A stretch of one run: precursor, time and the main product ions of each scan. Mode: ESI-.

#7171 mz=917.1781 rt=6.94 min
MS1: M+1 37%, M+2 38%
124.0082:2, 259.0440:2, 282.0260:4, 333.0424:4, 458.0556:100, 459.0668:2, 583.0773:2, 858.2971:29, 899.1184:2, 914.3012:2

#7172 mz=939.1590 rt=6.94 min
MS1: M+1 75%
282.0307:10, 310.2050:5, 333.0398:16, 458.0647:100, 480.0344:64, 569.8712:5, 605.0593:10, 606.0587:5, 647.0724:10, 745.2626:4, 749.1655:4, 763.0960:5, 814.1160:5, 859.2155:5, 917.1164:60, 917.3802:5, 921.1084:5, 936.2213:5

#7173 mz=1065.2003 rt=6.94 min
60.0000:2, 185.0504:2, 282.0307:2, 333.0449:2, 406.0299:2, 442.2863:2, 442.7179:2, 448.9014:2, 458.0827:4, 460.0579:2, 480.0375:4, 604.1505:2, 606.0656:100, 606.5674:2, 607.0901:2, 661.1324:2, 862.0477:9, 939.1216:6

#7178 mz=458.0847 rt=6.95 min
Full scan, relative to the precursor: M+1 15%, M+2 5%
79.9597:2, 80.9656:2, 85.0302:2, 87.0073:3, 115.0013:4, 124.0067:100, 125.0244:1, 157.0139:5, 166.0179:12, 171.0328:2, 175.0237:3, 208.0279:15, 220.0270:7, 259.0463:20, 271.0430:1, 282.0260:28, 315.0352:3, 333.0424:3

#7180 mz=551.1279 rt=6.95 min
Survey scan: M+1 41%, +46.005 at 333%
59.0146:43, 96.9543:50, 98.9557:100, 166.9735:100, 171.0052:50, 172.9975:100, 191.0104:50, 197.0669:43, 215.9996:43, 225.0478:43, 229.0754:43, 230.0165:43, 315.0876:50, 375.1247:50, 445.0480:50, 463.0831:100, 507.1919:50, 533.0312:50

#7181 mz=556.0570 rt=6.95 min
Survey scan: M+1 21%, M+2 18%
96.9598:11, 113.0221:11, 124.0082:54, 157.0051:11, 166.0143:11, 171.0034:11, 184.9624:11, 220.0166:11, 259.0418:43, 282.0189:54, 315.0427:22, 319.9757:22, 328.1365:11, 333.0449:72, 333.9046:11, 366.0594:11, 458.0587:100, 466.0849:22

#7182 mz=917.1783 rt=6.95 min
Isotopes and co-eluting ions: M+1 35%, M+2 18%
124.0082:1, 208.0279:1, 238.0176:1, 259.0486:1, 282.0307:4, 315.0253:1, 333.0424:6, 440.0430:1, 452.0302:1, 457.4032:1, 458.0616:100, 459.0638:1, 460.6881:1, 480.0621:2, 512.0044:1, 583.0806:1, 741.0983:1, 899.1226:4

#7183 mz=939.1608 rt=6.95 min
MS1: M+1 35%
124.0082:14, 259.0395:9, 282.0284:5, 304.0260:5, 333.0475:19, 429.0082:4, 440.0607:5, 456.0337:5, 458.0616:100, 480.0406:53, 605.0351:9, 647.0831:5, 763.0766:14, 814.0598:9, 859.3102:9, 917.1292:38, 921.1169:9, 936.1826:9

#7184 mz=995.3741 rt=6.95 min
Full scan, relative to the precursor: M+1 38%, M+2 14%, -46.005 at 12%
208.0259:8, 220.0125:8, 282.0284:8, 390.2300:8, 394.0593:8, 406.0412:8, 425.1718:8, 458.0526:18, 480.0344:9, 484.9270:8, 545.1427:9, 823.2555:9, 939.1044:100, 939.3412:9, 939.4963:9, 977.3049:45, 978.3024:9, 992.1352:9

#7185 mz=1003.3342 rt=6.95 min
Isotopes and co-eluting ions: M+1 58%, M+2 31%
220.0333:50, 277.0964:43, 282.0307:43, 406.0611:43, 458.0556:100, 459.0397:43, 480.0406:100, 502.0117:43, 555.8386:43, 568.1918:43, 607.0520:43, 669.2002:50, 681.2103:43, 823.0217:50, 831.3395:100, 977.3049:50, 995.3292:100, 1000.1677:50

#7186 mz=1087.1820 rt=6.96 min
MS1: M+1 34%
222.0977:17, 327.1089:17, 393.1141:17, 402.9915:17, 458.0647:40, 480.0375:40, 564.1024:17, 581.3852:17, 590.1432:17, 606.0725:100, 674.0148:17, 690.1818:17, 709.1763:17, 753.0593:40, 796.5688:17, 884.0377:40, 1003.3167:40, 1003.4636:20

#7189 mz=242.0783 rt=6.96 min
45.9918:43, 58.0288:43, 59.0093:50, 68.0112:43, 78.9601:100, 84.0224:43, 84.9758:43, 88.0407:50, 92.0571:43, 96.9557:50, 98.0019:43, 115.0631:43, 143.9718:43, 154.0887:43, 156.9294:43, 181.1598:50, 225.1491:100, 226.0293:43

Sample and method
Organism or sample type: Haliotis discus hannai
Instrument: ABI Sciex 5600 TripleTOF
Run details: acclimation: 30 °C for 62 days; treatment: 31 °C acute heat for 3 hours; method: negative ion mode, HILIC; material: hepatopancreas; chromatography: HILIC; Acquity UPLC BEH Amide (100 x 2.1mm, 1.7µm); heat exposure: group H exposure to 31°C for 3hours
Project: Metabolomics Adaptation of Juvenile Pacific Abalone Haliotis discus hannai to Heat Stress
